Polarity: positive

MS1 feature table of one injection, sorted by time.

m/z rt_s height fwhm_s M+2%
236.999 117 4.1e3 3 -
218.151 117 6.7e3 3 -
440.966 117 6.1e3 2 -
401.212 117 5.0e3 2 -
587.617 117 3.8e3 2 -
240.102 118 2.5e4 2 -
262.083 118 1.3e4 2 -
218.148 118 6.4e3 3 -
250.093 118 3.4e4 2 -
263.596 118 1.6e4 2 -
136.062 118 1.1e4 3 -
126.994 118 5.0e3 5 -
305.083 118 1.6e4 3 -
306.543 118 5.8e3 2 -
321.059 118 5.2e3 3 -
305.087 119 1.9e4 3 -
263.593 119 1.2e4 3 -
282.119 119 7.1e3 2 -
137.044 119 5.4e3 2 -
256.174 119 4.4e3 2 -
176.552 120 4.6e3 6 -
364.878 120 6.4e3 2 -
202.013 121 5.7e3 10 -
88.952 121 2.7e4 2 -
316.051 121 2.2e4 1 -
198.940 121 2.0e4 1 -
336.066 121 1.8e4 2 -
188.920 121 1.5e4 1 -
77.038 121 1.1e4 1 -
350.835 121 9.8e3 2 -
231.908 121 9.2e3 9 -
491.826 121 6.6e3 2 -
192.940 121 5.3e3 2 -
428.002 121 4.7e3 2 -
185.023 121 8.0e3 53 -
218.977 121 5.4e3 9 -
129.979 121 4.5e3 24 -
203.034 122 5.7e3 24 -
176.554 122 4.9e3 14 -
326.144 122 8.4e3 2 -
